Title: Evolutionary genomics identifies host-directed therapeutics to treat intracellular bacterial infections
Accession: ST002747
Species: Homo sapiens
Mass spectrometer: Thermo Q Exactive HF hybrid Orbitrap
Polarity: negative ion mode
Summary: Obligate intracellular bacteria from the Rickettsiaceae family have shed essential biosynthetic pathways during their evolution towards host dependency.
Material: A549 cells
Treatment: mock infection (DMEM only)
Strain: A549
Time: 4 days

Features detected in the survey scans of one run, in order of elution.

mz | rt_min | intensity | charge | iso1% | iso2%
687.5429 | 7.14 | 3.6e5 | 1 | 28 | -
762.4030 | 7.15 | 6.7e5 | - | - | -
771.6336 | 7.15 | 5.7e5 | 1 | 55 | 14
661.5979 | 7.15 | 2.2e5 | - | - | -
694.6012 | 7.16 | 5.3e5 | 1 | 48 | -
784.5872 | 7.16 | 4.4e5 | - | - | -
840.4157 | 7.16 | 2.9e5 | 1 | 55 | -
854.4315 | 7.16 | 2.4e5 | 1 | 41 | -
914.6666 | 7.16 | 2.0e5 | - | - | -
731.5770 | 7.16 | 1.7e6 | 1 | 27 | -
724.5944 | 7.16 | 5.2e5 | - | - | -
449.4365 | 7.16 | 3.0e5 | - | - | -
529.2538 | 7.16 | 2.2e5 | - | - | -
877.6657 | 7.16 | 2.2e5 | - | - | -
748.5721 | 7.16 | 2.2e5 | - | - | -
857.4059 | 7.16 | 2.1e5 | - | - | -
716.5592 | 7.16 | 1.8e5 | - | - | -
697.5748 | 7.17 | 7.7e5 | 1 | 50 | 18
696.5719 | 7.17 | 3.3e5 | - | - | -
670.5564 | 7.17 | 3.0e5 | 1 | 48 | -
779.3933 | 7.17 | 2.6e5 | 1 | 61 | -
774.5894 | 7.17 | 1.9e5 | - | - | -
763.4072 | 7.18 | 3.1e5 | - | - | -
1581.2486 | 7.18 | 2.2e5 | - | - | -
794.6136 | 7.18 | 2.0e5 | - | - | -
759.4035 | 7.18 | 1.9e5 | - | - | -
707.5310 | 7.18 | 1.9e5 | - | - | -
776.4190 | 7.19 | 7.7e5 | 1 | 35 | -
882.6594 | 7.19 | 4.1e5 | - | - | -
942.6420 | 7.19 | 3.0e5 | 1 | 64 | -
770.6285 | 7.19 | 2.8e5 | - | - | -
1555.2335 | 7.19 | 2.5e5 | - | - | -
836.5806 | 7.19 | 2.2e5 | 1 | 44 | -
717.6015 | 7.19 | 1.8e5 | 1 | 72 | -
883.6978 | 7.19 | 1.3e6 | - | - | -
956.6596 | 7.19 | 2.9e5 | - | - | -
740.6429 | 7.19 | 2.2e5 | 1 | 54 | -
938.6574 | 7.19 | 2.1e5 | - | - | -
877.6286 | 7.19 | 2.0e5 | - | - | -
634.4090 | 7.19 | 1.9e5 | 1 | 47 | -
868.6445 | 7.20 | 2.8e5 | - | - | -
898.6570 | 7.21 | 9.8e5 | - | - | -
769.6258 | 7.21 | 5.0e5 | - | - | -
743.6163 | 7.21 | 4.8e5 | 1 | 69 | -
841.6534 | 7.21 | 2.2e5 | 1 | 55 | -
1554.2300 | 7.21 | 2.1e5 | - | - | -
940.6808 | 7.22 | 4.9e5 | 1 | 50 | -
957.6639 | 7.22 | 2.3e5 | - | - | -
1556.2387 | 7.22 | 1.7e5 | - | - | -
627.5219 | 7.23 | 6.4e5 | 1 | 45 | -
603.4773 | 7.23 | 1.8e5 | - | - | -
862.6425 | 7.24 | 1.7e6 | - | - | -
834.6253 | 7.24 | 1.5e6 | 1 | 54 | 41
899.6602 | 7.24 | 6.1e5 | - | - | -
613.5056 | 7.24 | 2.8e5 | 1 | 38 | -
767.5805 | 7.24 | 2.9e5 | - | - | -
757.5962 | 7.25 | 1.0e6 | - | - | -
875.6918 | 7.25 | 6.5e5 | 1 | 78 | -
797.5932 | 7.25 | 5.6e5 | - | - | -
883.6560 | 7.25 | 3.0e5 | - | - | -
641.5282 | 7.27 | 3.6e5 | - | - | -
845.6122 | 7.27 | 3.5e5 | - | - | -
833.6500 | 7.27 | 2.0e5 | - | - | -
1081.7490 | 7.27 | 3.2e5 | 1 | 65 | -
792.5927 | 7.27 | 2.3e5 | 1 | 65 | -
822.6049 | 7.28 | 1.7e6 | 1 | 50 | -
636.5223 | 7.28 | 1.6e6 | 1 | 41 | -
910.7001 | 7.28 | 5.4e5 | - | - | -
693.5811 | 7.28 | 4.5e5 | 1 | 33 | -
894.6213 | 7.28 | 3.6e5 | 1 | 59 | -
697.5441 | 7.28 | 3.6e5 | - | - | -
725.6000 | 7.28 | 3.5e5 | 1 | 29 | -
903.6437 | 7.28 | 2.8e5 | - | - | -
929.6570 | 7.28 | 2.0e5 | - | - | -
629.4931 | 7.29 | 1.7e6 | 1 | 53 | 41
681.5593 | 7.29 | 4.5e5 | - | - | -
981.7186 | 7.29 | 4.2e5 | 1 | 66 | -
1180.7949 | 7.29 | 2.6e5 | 1 | 57 | -
810.6041 | 7.29 | 2.3e5 | - | - | -
976.7038 | 7.29 | 2.2e5 | - | - | -
679.5094 | 7.30 | 1.2e6 | 1 | 42 | 42
311.1688 | 7.30 | 1.1e6 | - | - | -
611.5825 | 7.30 | 3.8e5 | - | - | -
982.6745 | 7.30 | 3.5e5 | 1 | 54 | -
969.6623 | 7.30 | 2.3e5 | - | - | -
593.5659 | 7.30 | 2.2e5 | - | - | -
690.6053 | 7.30 | 1.8e5 | 1 | 51 | -
913.6756 | 7.30 | 1.1e6 | 1 | 43 | -
696.5724 | 7.30 | 1.0e6 | - | - | -
966.6882 | 7.30 | 7.8e5 | 1 | 50 | -
863.6444 | 7.30 | 6.3e5 | 1 | 36 | -
670.5558 | 7.30 | 6.3e5 | - | - | -
952.6677 | 7.30 | 4.4e5 | - | - | -
706.5990 | 7.30 | 3.9e5 | - | - | -
832.6460 | 7.30 | 3.1e5 | - | - | -
849.6641 | 7.30 | 2.3e5 | - | - | -
672.5558 | 7.30 | 2.2e5 | - | - | -
715.5539 | 7.30 | 2.1e5 | - | - | -
1008.6891 | 7.30 | 1.9e5 | - | - | -
748.3683 | 7.30 | 1.8e5 | - | - | -
596.5645 | 7.31 | 5.3e5 | 1 | 51 | -
626.5488 | 7.31 | 4.7e5 | - | - | -
911.7022 | 7.31 | 3.7e5 | - | - | -
908.6894 | 7.31 | 2.0e5 | - | - | -
655.5101 | 7.32 | 1.6e6 | - | - | -
610.5795 | 7.32 | 8.8e5 | - | - | -
720.6172 | 7.32 | 7.8e5 | 1 | 48 | 20
968.6553 | 7.32 | 2.5e5 | - | - | -
312.1722 | 7.32 | 2.4e5 | - | - | -
877.6842 | 7.32 | 2.3e5 | - | - | -
586.3279 | 7.32 | 2.2e5 | - | - | -
397.2265 | 7.32 | 1.8e5 | - | - | -
840.5766 | 7.32 | 1.8e5 | - | - | -
912.6718 | 7.33 | 1.5e6 | - | - | -
265.1481 | 7.33 | 1.1e6 | 1 | 17 | -
804.5925 | 7.33 | 6.1e5 | 1 | 63 | -
660.5949 | 7.33 | 4.8e5 | - | - | -
613.5538 | 7.33 | 4.5e5 | 1 | 43 | -
528.4510 | 7.33 | 4.2e5 | - | - | -
297.1530 | 7.33 | 4.2e5 | - | - | -
955.7124 | 7.33 | 4.1e5 | - | - | -
867.6699 | 7.33 | 3.9e5 | - | - | -
634.5788 | 7.33 | 3.6e5 | - | - | -
713.6053 | 7.33 | 3.5e5 | - | - | -
325.1843 | 7.33 | 1.0e6 | 1 | 21 | -
685.5424 | 7.33 | 5.3e5 | - | - | -
694.6023 | 7.33 | 4.4e5 | - | - | -
671.5597 | 7.33 | 3.4e5 | - | - | -
892.7004 | 7.33 | 3.1e5 | - | - | -
598.5172 | 7.33 | 2.8e5 | 1 | 57 | -
717.5681 | 7.33 | 2.7e5 | 1 | 44 | -
893.6893 | 7.33 | 2.2e5 | - | - | -
814.5611 | 7.33 | 1.8e5 | - | - | -
850.6686 | 7.34 | 2.8e5 | - | - | -
742.5771 | 7.35 | 1.2e6 | 1 | 45 | -
861.6993 | 7.35 | 1.0e6 | 1 | 27 | -
806.6085 | 7.35 | 8.5e5 | 1 | 61 | -
936.6754 | 7.35 | 5.8e5 | 1 | 62 | -
882.6646 | 7.35 | 3.3e5 | - | - | -
896.6811 | 7.35 | 3.2e5 | - | - | -
353.2002 | 7.35 | 2.7e5 | - | - | -
915.6819 | 7.35 | 2.7e5 | - | - | -
956.7133 | 7.35 | 2.3e5 | - | - | -
851.6747 | 7.36 | 1.5e6 | 1 | 53 | 20
695.5971 | 7.36 | 7.8e5 | 1 | 41 | -
749.3631 | 7.36 | 6.5e5 | 1 | 39 | -
339.2000 | 7.36 | 6.0e5 | 1 | 24 | -
799.6648 | 7.36 | 4.8e5 | 1 | 48 | -
673.4825 | 7.36 | 3.9e5 | 1 | 47 | -
618.5837 | 7.36 | 3.9e5 | 1 | 62 | -
671.5273 | 7.36 | 3.8e5 | - | - | -
909.6755 | 7.36 | 3.7e5 | - | - | -
899.7137 | 7.36 | 3.1e5 | - | - | -
592.5681 | 7.36 | 2.7e5 | - | - | -
393.2957 | 7.36 | 2.1e5 | - | - | -
855.4350 | 7.36 | 1.9e5 | - | - | -
668.5810 | 7.36 | 1.8e5 | - | - | -
723.5609 | 7.36 | 1.8e5 | - | - | -
638.5742 | 7.36 | 1.1e6 | 1 | 50 | -
742.3338 | 7.36 | 8.8e5 | 1 | 38 | 43
661.5910 | 7.36 | 6.8e5 | 1 | 44 | -
1007.7343 | 7.36 | 5.5e5 | 1 | 52 | 26
635.5756 | 7.36 | 4.8e5 | - | - | -
309.1737 | 7.36 | 4.4e5 | - | - | -
783.6546 | 7.36 | 4.2e5 | - | - | -
1131.7645 | 7.36 | 3.0e5 | 1 | 49 | -
1587.2760 | 7.36 | 2.7e5 | 1 | 75 | 47
671.4670 | 7.36 | 1.9e5 | - | - | -
664.5898 | 7.37 | 1.6e6 | 1 | 45 | 16
808.6669 | 7.37 | 1.6e6 | 1 | 61 | -
818.6307 | 7.37 | 1.4e6 | 1 | 61 | -
654.5627 | 7.37 | 1.1e6 | - | - | -
628.5453 | 7.37 | 8.4e5 | 1 | 65 | 35
950.6930 | 7.37 | 7.9e5 | 1 | 66 | -
857.4058 | 7.37 | 6.8e5 | 1 | 44 | -
768.5929 | 7.37 | 6.1e5 | 1 | 51 | -
1590.2661 | 7.37 | 5.5e5 | 1 | 102 | 65
952.7043 | 7.37 | 5.1e5 | - | - | -
1582.2635 | 7.37 | 3.8e5 | 1 | 106 | 61
922.6606 | 7.37 | 3.6e5 | 1 | 51 | -
797.6500 | 7.37 | 3.2e5 | - | - | -
367.2440 | 7.37 | 3.1e5 | - | - | -
866.3408 | 7.37 | 2.8e5 | 1 | 67 | -
693.6238 | 7.37 | 2.8e5 | - | - | -
821.6326 | 7.37 | 2.8e5 | - | - | -
1595.2819 | 7.37 | 2.6e5 | 1 | 96 | 62
708.6146 | 7.37 | 2.4e5 | - | - | -
699.4982 | 7.37 | 2.2e5 | - | - | -
929.6976 | 7.37 | 2.2e5 | - | - | -
773.6516 | 7.37 | 1.9e5 | - | - | -
416.0223 | 7.37 | 1.9e5 | - | - | -
301.7956 | 7.38 | 4.4e5 | - | - | -
854.4313 | 7.38 | 4.3e5 | - | - | -
862.5968 | 7.38 | 4.0e5 | 1 | 63 | -
924.6757 | 7.38 | 3.4e5 | - | - | -
437.2909 | 7.38 | 2.8e5 | - | - | -
1564.2491 | 7.38 | 2.6e5 | 1 | 90 | 78
782.6517 | 7.39 | 5.7e5 | - | - | -
938.6879 | 7.39 | 4.1e5 | - | - | -
840.4157 | 7.39 | 3.1e5 | - | - | -
792.5924 | 7.39 | 2.8e5 | 1 | 68 | -
779.3940 | 7.39 | 1.9e5 | - | - | -
669.5815 | 7.39 | 2.1e5 | - | - | -
685.5747 | 7.40 | 4.6e5 | 1 | 52 | -
930.6232 | 7.40 | 1.8e5 | 1 | 46 | -
516.4091 | 7.41 | 5.9e5 | 1 | 27 | -
636.5962 | 7.41 | 5.0e5 | 1 | 46 | -
939.6860 | 7.41 | 4.3e5 | 1 | 45 | -
694.3956 | 7.41 | 3.7e5 | 1 | 54 | -
640.5763 | 7.41 | 2.1e5 | - | - | -
811.6682 | 7.41 | 1.9e5 | - | - | -
896.6433 | 7.41 | 1.8e5 | - | - | -
953.7019 | 7.41 | 6.0e5 | - | - | -
622.5787 | 7.41 | 4.5e5 | - | - | -
762.4042 | 7.41 | 2.1e5 | - | - | -
967.7122 | 7.42 | 2.5e5 | 1 | 55 | -
805.5861 | 7.44 | 4.3e5 | - | - | -
866.5913 | 7.44 | 2.0e5 | - | - | -
728.6325 | 7.45 | 1.5e6 | 1 | 43 | -
758.5933 | 7.45 | 1.2e6 | 1 | 48 | 13
1210.8055 | 7.45 | 9.0e5 | 1 | 67 | 29
880.6070 | 7.45 | 4.1e5 | - | - | -
894.7067 | 7.45 | 4.0e5 | 1 | 51 | -
826.6267 | 7.45 | 3.4e5 | - | - | -
874.6392 | 7.46 | 3.3e5 | 1 | 63 | -
677.5381 | 7.46 | 2.9e5 | - | - | -
838.4366 | 7.46 | 2.9e5 | 1 | 46 | -
1196.7902 | 7.46 | 2.8e5 | 1 | 87 | -
720.6167 | 7.46 | 2.4e5 | 1 | 52 | -
745.6115 | 7.46 | 2.0e5 | 1 | 39 | -
730.6139 | 7.46 | 1.8e5 | - | - | -
644.5994 | 7.47 | 1.0e6 | 1 | 47 | 10
804.5827 | 7.47 | 7.8e5 | - | - | -
872.6408 | 7.47 | 6.7e5 | - | - | -
824.6635 | 7.47 | 4.8e5 | - | - | -
776.3983 | 7.47 | 3.9e5 | 1 | 41 | -
824.4211 | 7.47 | 3.2e5 | 1 | 52 | -
736.6116 | 7.47 | 1.8e5 | - | - | -
941.6974 | 7.47 | 7.3e5 | 1 | 57 | -
683.5817 | 7.47 | 6.6e5 | - | - | -
784.6153 | 7.47 | 4.6e5 | - | - | -
785.6473 | 7.47 | 4.4e5 | - | - | -
928.6859 | 7.47 | 4.3e5 | - | - | -
863.6714 | 7.47 | 3.6e5 | - | - | -
881.6106 | 7.47 | 2.5e5 | 1 | 40 | -
904.6814 | 7.47 | 2.5e5 | 1 | 49 | -
1150.7842 | 7.47 | 2.3e5 | - | - | -
762.6271 | 7.47 | 1.9e5 | - | - | -
1599.2791 | 7.47 | 1.9e5 | - | - | -
835.6512 | 7.48 | 2.7e5 | 1 | 55 | -
861.6422 | 7.48 | 2.4e5 | - | - | -
737.6087 | 7.48 | 2.2e5 | 1 | 54 | -
841.4144 | 7.48 | 2.0e5 | 1 | 53 | -
1009.6835 | 7.48 | 1.8e5 | 1 | 61 | -
870.6635 | 7.49 | 8.9e5 | - | - | -
694.6000 | 7.49 | 3.6e5 | - | - | -
702.6168 | 7.49 | 3.5e5 | - | - | -
801.6122 | 7.49 | 3.2e5 | - | - | -
223.0280 | 7.49 | 2.7e5 | - | - | -
890.6677 | 7.49 | 2.2e5 | 1 | 76 | -
896.6781 | 7.49 | 2.1e5 | - | - | -
825.6228 | 7.50 | 1.2e6 | - | - | -
648.5944 | 7.50 | 4.7e5 | 1 | 50 | -
786.6529 | 7.50 | 2.3e5 | - | - | -
966.6873 | 7.50 | 2.0e5 | - | - | -
871.6628 | 7.50 | 9.6e5 | - | - | -
783.6121 | 7.50 | 7.6e5 | - | - | -
732.5785 | 7.50 | 2.2e5 | - | - | -
686.5700 | 7.50 | 2.1e5 | - | - | -
711.5906 | 7.51 | 1.8e6 | 1 | 49 | -
684.5719 | 7.51 | 6.2e5 | - | - | -
732.6248 | 7.51 | 2.4e5 | - | - | -
762.5894 | 7.51 | 2.2e5 | - | - | -
914.6872 | 7.52 | 4.1e5 | - | - | -
897.6787 | 7.52 | 2.7e5 | - | - | -
878.6643 | 7.52 | 1.9e5 | - | - | -
1057.7494 | 7.53 | 7.7e5 | 1 | 78 | 33
926.6494 | 7.53 | 2.3e5 | - | - | -
940.6660 | 7.53 | 3.8e5 | - | - | -
901.6714 | 7.53 | 2.9e5 | - | - | -
848.6390 | 7.54 | 1.6e6 | 1 | 57 | 61
834.6617 | 7.54 | 1.3e6 | 1 | 54 | 13
820.6456 | 7.54 | 1.1e6 | 1 | 50 | 12
954.6877 | 7.54 | 5.5e5 | - | - | -
734.6128 | 7.54 | 3.1e5 | - | - | -
697.5426 | 7.54 | 2.7e5 | - | - | -
715.5539 | 7.54 | 2.2e5 | 1 | 52 | -
732.5438 | 7.54 | 2.0e5 | 1 | 47 | -
915.7228 | 7.54 | 2.0e5 | - | - | -
876.6597 | 7.55 | 1.1e6 | 1 | 38 | -
711.5580 | 7.55 | 3.3e5 | - | - | -
712.5583 | 7.55 | 2.8e5 | - | - | -
845.6456 | 7.55 | 2.3e5 | - | - | -
830.6058 | 7.55 | 1.9e5 | 1 | 57 | -
859.6718 | 7.56 | 1.4e6 | - | - | -
806.6097 | 7.56 | 7.8e5 | 1 | 59 | -
896.6975 | 7.56 | 4.8e5 | - | - | -
1220.8260 | 7.56 | 3.5e5 | 1 | 89 | 44
729.5700 | 7.56 | 3.3e5 | - | - | -
886.6558 | 7.56 | 2.4e5 | - | - | -
885.4377 | 7.56 | 1.9e5 | - | - | -
972.6484 | 7.56 | 1.9e5 | 1 | 70 | -
1083.7647 | 7.56 | 6.8e5 | 1 | 72 | 29
971.7080 | 7.56 | 6.0e5 | 1 | 61 | 22
957.6913 | 7.56 | 5.5e5 | 1 | 68 | 18
301.7941 | 7.56 | 3.3e5 | - | - | -
955.6906 | 7.56 | 3.2e5 | - | - | -
761.6275 | 7.56 | 1.9e5 | - | - | -
885.7119 | 7.57 | 6.3e5 | - | - | -
892.6728 | 7.57 | 4.5e5 | 1 | 71 | 15
675.6667 | 7.57 | 2.0e5 | 1 | 52 | -
832.6229 | 7.58 | 2.4e5 | 1 | 61 | -
865.6585 | 7.58 | 2.2e5 | - | - | -
815.6622 | 7.58 | 2.8e5 | 1 | 75 | -
786.4600 | 7.58 | 2.2e5 | - | - | -
812.3845 | 7.58 | 1.9e5 | - | - | -
661.5431 | 7.59 | 4.4e5 | - | - | -
826.4001 | 7.59 | 2.2e5 | - | - | -
762.4034 | 7.59 | 2.0e5 | - | - | -
710.6012 | 7.59 | 1.8e5 | - | - | -
1180.7953 | 7.60 | 8.6e5 | 1 | 62 | 28
647.5270 | 7.60 | 2.6e5 | 1 | 51 | -
794.6086 | 7.60 | 2.1e5 | - | - | -
728.6301 | 7.61 | 1.4e6 | 1 | 48 | 20
804.5826 | 7.61 | 6.2e5 | 1 | 63 | -
644.5990 | 7.61 | 5.8e5 | 1 | 49 | -
713.6046 | 7.61 | 4.2e5 | 1 | 49 | -
1134.7827 | 7.61 | 3.4e5 | 1 | 74 | -
943.6814 | 7.61 | 3.3e5 | - | - | -
634.5901 | 7.61 | 2.9e5 | 1 | 44 | -
1048.7532 | 7.61 | 2.8e5 | 1 | 70 | -
437.4366 | 7.61 | 2.7e5 | - | - | -
751.5682 | 7.61 | 2.2e5 | - | - | -
637.5898 | 7.62 | 9.5e5 | 1 | 49 | 16
687.6060 | 7.62 | 8.5e5 | 1 | 52 | -
843.6600 | 7.62 | 4.7e5 | - | - | -
863.6470 | 7.62 | 4.1e5 | 1 | 55 | -
870.7054 | 7.62 | 3.3e5 | - | - | -
1276.8145 | 7.62 | 3.0e5 | 1 | 72 | -
689.5601 | 7.62 | 2.0e5 | - | - | -
651.6057 | 7.62 | 1.3e6 | 1 | 44 | 9
664.5894 | 7.62 | 3.7e5 | - | - | -
888.6985 | 7.62 | 2.8e5 | - | - | -
844.6911 | 7.62 | 2.6e5 | 1 | 69 | -
705.5693 | 7.63 | 1.4e6 | 1 | 55 | -
708.5451 | 7.63 | 5.5e5 | 1 | 41 | 18
942.6783 | 7.63 | 4.9e5 | - | - | -
928.6626 | 7.63 | 4.8e5 | 1 | 57 | -
657.5808 | 7.63 | 4.2e5 | - | - | -
627.5589 | 7.63 | 3.2e5 | 1 | 54 | 34
682.5298 | 7.63 | 2.8e5 | - | - | -
559.3476 | 7.63 | 1.9e5 | 1 | 50 | -
691.5550 | 7.64 | 9.8e5 | 1 | 47 | -
683.5802 | 7.64 | 2.8e5 | - | - | -
687.5589 | 7.64 | 2.0e5 | - | - | -
848.6203 | 7.64 | 3.4e5 | 1 | 62 | -
968.6978 | 7.64 | 2.1e5 | 1 | 59 | -
733.6116 | 7.65 | 7.3e5 | - | - | -
898.6990 | 7.65 | 6.3e5 | 1 | 55 | -
688.5544 | 7.65 | 5.7e5 | - | - | -
910.6938 | 7.65 | 5.6e5 | 1 | 63 | -
730.5786 | 7.65 | 4.4e5 | - | - | -
694.6002 | 7.65 | 2.1e5 | - | - | -
896.6777 | 7.66 | 4.3e5 | - | - | -
885.6803 | 7.66 | 3.8e5 | - | - | -
702.6079 | 7.66 | 3.4e5 | 1 | 36 | -
648.5945 | 7.66 | 2.3e5 | - | - | -
711.6332 | 7.66 | 2.3e5 | - | - | -
711.5907 | 7.67 | 1.2e6 | 1 | 44 | -
880.6817 | 7.67 | 9.9e5 | 1 | 57 | -
724.6460 | 7.67 | 8.1e5 | 1 | 44 | -
394.2630 | 7.67 | 5.5e5 | - | - | -
684.5710 | 7.67 | 4.9e5 | 1 | 57 | 38
841.4122 | 7.67 | 1.9e5 | - | - | -
838.5956 | 7.67 | 9.1e5 | 1 | 55 | -
984.7398 | 7.67 | 3.2e5 | 1 | 46 | -
780.5656 | 7.67 | 3.1e5 | 1 | 62 | 37
668.5776 | 7.68 | 9.2e5 | - | - | -
866.6654 | 7.68 | 6.5e5 | 1 | 66 | -
508.3499 | 7.68 | 4.4e5 | - | - | -
841.5707 | 7.68 | 2.8e5 | - | - | -
675.3909 | 7.68 | 2.7e5 | - | - | -
678.6055 | 7.69 | 1.3e6 | - | - | -
675.6070 | 7.69 | 6.0e5 | 1 | 37 | -
822.5956 | 7.69 | 3.3e5 | 1 | 54 | -
824.5805 | 7.69 | 3.1e5 | - | - | -
792.5833 | 7.69 | 3.0e5 | 1 | 58 | -
713.5722 | 7.69 | 2.0e5 | - | - | -
812.6195 | 7.70 | 6.4e5 | 1 | 55 | -
847.6987 | 7.70 | 3.7e5 | 1 | 69 | -
786.6022 | 7.70 | 3.4e5 | - | - | -
746.5955 | 7.70 | 2.8e5 | 1 | 43 | -
783.3690 | 7.70 | 2.1e5 | 1 | 49 | -
964.7046 | 7.70 | 2.0e5 | - | - | -
960.7444 | 7.70 | 2.0e5 | 1 | 60 | -
633.3440 | 7.70 | 1.9e5 | - | - | -
914.7320 | 7.70 | 1.8e5 | 1 | 77 | 46
669.5804 | 7.70 | 1.4e6 | 1 | 47 | 13
859.6599 | 7.70 | 9.6e5 | - | - | -
832.6482 | 7.70 | 5.5e5 | 1 | 62 | 52
